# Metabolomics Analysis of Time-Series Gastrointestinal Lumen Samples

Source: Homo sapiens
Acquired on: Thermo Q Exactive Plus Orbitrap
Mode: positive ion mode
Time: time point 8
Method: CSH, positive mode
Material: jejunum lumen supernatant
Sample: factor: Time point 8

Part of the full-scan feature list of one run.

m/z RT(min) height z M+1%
214.0328 0.14 4.5e5 - -
135.1021 0.15 5.9e5 - -
214.1452 0.15 3.7e5 - -
214.0714 0.15 2.6e5 - -
135.1021 0.26 5.0e5 - -
130.1597 0.27 1.3e6 - -
214.0308 0.30 3.8e5 - -
214.1455 0.30 3.8e5 - -
214.1095 0.31 1.7e5 - -
214.0748 0.32 3.4e5 - -
214.0334 0.34 4.7e5 - -
142.0044 0.36 3.0e5 - -
232.0284 0.38 9.6e5 - -
527.1605 0.38 5.7e5 - -
236.1686 0.38 4.1e5 - -
225.2101 0.38 3.8e5 - -
436.3441 0.38 2.1e5 - -
570.3121 0.38 1.5e6 - -
360.1517 0.38 1.3e6 1 14
347.0963 0.38 4.7e5 - -
498.2905 0.38 4.5e5 - -
314.1723 0.38 4.3e5 - -
647.1614 0.38 4.2e5 - -
516.3010 0.38 4.1e5 - -
271.0753 0.38 3.5e5 - -
166.0731 0.38 3.3e5 - -
464.2851 0.38 2.9e5 - -
460.2711 0.38 2.2e5 - -
528.3012 0.38 1.6e5 - -
277.0908 0.39 1.5e6 - -
132.0773 0.39 9.1e5 - -
317.0857 0.39 7.3e5 - -
501.1025 0.39 5.1e5 - -
625.1793 0.39 4.8e5 1 31
392.1333 0.39 4.2e5 - -
479.1204 0.39 3.1e5 - -
391.1020 0.39 2.2e5 - -
611.1999 0.39 2.1e5 - -
539.1916 0.39 2.0e5 - -
219.0848 0.40 1.2e6 - -
205.0691 0.40 8.3e5 - -
329.1695 0.40 8.0e5 - -
155.0546 0.40 7.7e5 - -
231.0851 0.40 6.0e5 - -
287.0752 0.40 6.0e5 - -
189.0742 0.40 4.9e5 - -
275.1115 0.40 4.4e5 - -
413.2025 0.40 4.1e5 - -
245.0755 0.40 3.8e5 - -
187.0695 0.40 3.5e5 - -
229.0695 0.40 3.4e5 - -
259.0801 0.40 3.3e5 - -
301.0907 0.40 3.3e5 - -
355.1020 0.40 3.3e5 - -
329.0856 0.40 3.1e5 - -
327.1543 0.40 2.7e5 - -
409.1851 0.40 2.4e5 - -
369.1186 0.40 2.3e5 - -
357.1758 0.40 2.1e5 - -
163.0396 0.40 2.0e5 - -
236.0729 0.41 1.4e6 1 10
226.9524 0.41 1.4e6 - -
160.0376 0.41 1.3e6 - -
261.1320 0.41 1.2e6 - -
241.2045 0.41 1.1e6 - -
162.1131 0.41 8.3e5 - -
140.0688 0.41 7.7e5 - -
144.1025 0.41 7.0e5 - -
182.0821 0.41 5.6e5 - -
258.1113 0.41 5.5e5 - -
430.9154 0.41 5.4e5 - -
139.1235 0.41 5.1e5 - -
362.9278 0.41 4.7e5 - -
387.1655 0.41 4.2e5 - -
266.1398 0.41 3.9e5 - -
245.1009 0.41 3.9e5 - -
218.1523 0.41 3.6e5 - -
158.9647 0.41 3.5e5 - -
293.1596 0.41 3.3e5 - -
229.1554 0.41 2.8e5 - -
279.1442 0.41 2.8e5 - -
252.0855 0.41 2.7e5 - -
359.1595 0.41 2.6e5 - -
326.1702 0.41 2.4e5 - -
269.1146 0.41 2.4e5 - -
204.1240 0.41 2.4e5 - -
157.0841 0.41 2.2e5 - -
305.1586 0.41 2.1e5 - -
171.1134 0.41 2.0e5 - -
344.2294 0.41 2.0e5 - -
134.1181 0.41 1.9e5 - -
187.1084 0.41 1.8e5 - -
242.1030 0.41 1.7e5 - -
402.1681 0.41 1.7e5 - -
132.1025 0.41 1.4e6 - -
199.1085 0.41 1.1e6 - -
168.1238 0.41 1.0e6 - -
256.1765 0.41 1.0e6 - -
146.0930 0.41 8.8e5 - -
212.1502 0.41 8.2e5 - -
